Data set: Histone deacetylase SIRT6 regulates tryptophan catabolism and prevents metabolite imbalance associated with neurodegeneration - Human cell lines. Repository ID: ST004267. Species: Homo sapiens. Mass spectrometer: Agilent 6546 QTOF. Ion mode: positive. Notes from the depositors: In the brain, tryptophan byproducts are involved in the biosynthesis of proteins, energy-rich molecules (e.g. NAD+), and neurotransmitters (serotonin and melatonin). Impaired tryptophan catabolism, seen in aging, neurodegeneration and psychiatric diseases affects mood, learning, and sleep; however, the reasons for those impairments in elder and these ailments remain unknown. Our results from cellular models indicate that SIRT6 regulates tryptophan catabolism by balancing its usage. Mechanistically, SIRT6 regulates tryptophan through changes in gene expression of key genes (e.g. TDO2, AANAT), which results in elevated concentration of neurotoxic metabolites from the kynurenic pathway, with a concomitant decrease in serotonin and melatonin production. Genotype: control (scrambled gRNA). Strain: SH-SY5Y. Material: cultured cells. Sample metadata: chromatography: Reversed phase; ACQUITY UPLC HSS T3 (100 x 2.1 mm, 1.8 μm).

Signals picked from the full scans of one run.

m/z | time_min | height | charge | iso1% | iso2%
296.121 | 2.71 | 7.4e4 | 1 | 15 | -
196.865 | 2.71 | 6.0e4 | - | - | -
326.145 | 2.71 | 5.9e4 | 1 | 17 | -
198.862 | 2.71 | 5.9e4 | - | - | -
263.095 | 2.71 | 5.4e4 | - | - | -
201.073 | 2.71 | 3.7e4 | - | - | -
144.064 | 2.71 | 3.4e4 | - | - | -
134.044 | 2.71 | 3.1e4 | - | - | -
166.047 | 2.71 | 2.6e4 | - | - | -
314.778 | 2.71 | 2.6e4 | - | - | -
200.859 | 2.71 | 1.9e4 | - | - | -
274.139 | 2.71 | 1.9e4 | - | - | -
307.260 | 2.71 | 1.8e4 | - | - | -
156.138 | 2.71 | 1.8e4 | - | - | -
192.024 | 2.71 | 1.7e4 | - | - | -
216.922 | 2.71 | 1.3e4 | - | - | -
269.112 | 2.71 | 1.3e4 | - | - | -
126.054 | 2.71 | 1.2e4 | - | - | -
120.065 | 2.73 | 9.0e4 | 1 | 7 | -
254.823 | 2.73 | 4.2e4 | - | - | -
258.817 | 2.73 | 2.3e4 | - | - | -
316.776 | 2.73 | 1.7e4 | - | - | -
144.047 | 2.75 | 6.6e4 | - | - | -
137.071 | 2.75 | 2.0e4 | - | - | -
608.087 | 2.75 | 1.5e4 | - | - | -
374.734 | 2.75 | 1.4e4 | - | - | -
132.076 | 2.77 | 8.0e4 | - | - | -
148.935 | 2.77 | 2.5e4 | - | - | -
279.229 | 2.77 | 2.4e4 | 1 | 25 | -
222.196 | 2.77 | 2.4e4 | - | - | -
206.893 | 2.77 | 2.4e4 | - | - | -
210.075 | 2.77 | 2.3e4 | - | - | -
106.026 | 2.77 | 2.0e4 | - | - | -
312.781 | 2.79 | 1.8e4 | - | - | -
239.102 | 2.81 | 4.7e4 | 1 | 17 | -
169.047 | 2.81 | 2.2e4 | - | - | -
253.118 | 2.81 | 1.7e4 | - | - | -
261.084 | 2.81 | 1.2e4 | - | - | -
509.004 | 2.81 | 1.2e4 | - | - | -
240.084 | 2.83 | 1.0e5 | - | - | -
310.139 | 2.83 | 7.3e4 | 1 | 16 | -
97.088 | 2.83 | 3.6e4 | - | - | -
200.091 | 2.83 | 3.4e4 | - | - | -
218.102 | 2.83 | 2.2e4 | - | - | -
262.065 | 2.83 | 1.7e4 | - | - | -
332.121 | 2.83 | 1.6e4 | - | - | -
401.202 | 2.83 | 1.6e4 | - | - | -
105.602 | 2.83 | 1.5e4 | - | - | -
136.048 | 2.83 | 1.3e4 | - | - | -
294.144 | 2.85 | 1.1e5 | 1 | 18 | -
241.079 | 2.85 | 5.3e4 | - | - | -
175.086 | 2.85 | 3.1e4 | - | - | -
173.128 | 2.85 | 2.8e4 | - | - | -
195.110 | 2.85 | 2.6e4 | - | - | -
106.049 | 2.85 | 2.5e4 | - | - | -
372.083 | 2.85 | 2.5e4 | - | - | -
137.045 | 2.85 | 2.5e4 | - | - | -
316.126 | 2.85 | 2.4e4 | - | - | -
305.085 | 2.85 | 2.2e4 | - | - | -
283.103 | 2.85 | 2.1e4 | - | - | -
103.039 | 2.85 | 1.3e4 | - | - | -
217.154 | 2.87 | 7.9e4 | - | - | -
640.853 | 2.87 | 1.6e4 | - | - | -
232.154 | 2.87 | 1.4e4 | - | - | -
710.136 | 2.87 | 1.2e4 | - | - | -
688.154 | 2.87 | 1.2e4 | - | - | -
378.132 | 2.90 | 4.1e4 | - | - | -
408.106 | 2.90 | 3.0e4 | - | - | -
247.111 | 2.90 | 1.4e4 | - | - | -
149.018 | 2.90 | 1.4e4 | - | - | -
220.063 | 2.90 | 1.3e4 | - | - | -
229.154 | 2.92 | 1.9e4 | - | - | -
62.981 | 2.92 | 1.5e4 | - | - | -
250.093 | 2.94 | 7.2e4 | - | - | -
151.035 | 2.94 | 3.2e4 | - | - | -
102.055 | 2.94 | 3.1e4 | - | - | -
199.084 | 2.94 | 2.1e4 | - | - | -
505.972 | 2.94 | 1.6e4 | - | - | -
283.128 | 2.94 | 1.3e4 | - | - | -
114.091 | 2.94 | 1.3e4 | - | - | -
380.147 | 2.96 | 1.4e4 | - | - | -
429.244 | 2.96 | 1.4e4 | - | - | -
508.105 | 2.96 | 1.3e4 | 2 | 68 | -
362.155 | 2.96 | 1.3e4 | - | - | -
269.110 | 2.98 | 9.9e4 | 1 | 14 | -
267.133 | 2.98 | 4.3e4 | 1 | 17 | -
291.092 | 2.98 | 4.0e4 | - | - | -
211.107 | 2.98 | 3.3e4 | - | - | -
577.245 | 2.98 | 2.9e4 | - | - | -
230.138 | 2.98 | 2.5e4 | - | - | -
235.111 | 2.98 | 2.2e4 | - | - | -
313.074 | 2.98 | 2.0e4 | - | - | -
100.112 | 3.00 | 6.5e4 | - | - | -
174.112 | 3.00 | 3.8e4 | - | - | -
143.067 | 3.04 | 4.7e4 | - | - | -
262.164 | 3.04 | 4.4e4 | 1 | 18 | -
125.986 | 3.04 | 3.0e4 | - | - | -
560.266 | 3.04 | 2.5e4 | - | - | -
628.900 | 3.04 | 2.2e4 | 1 | 22 | -
280.960 | 3.04 | 1.9e4 | - | - | -
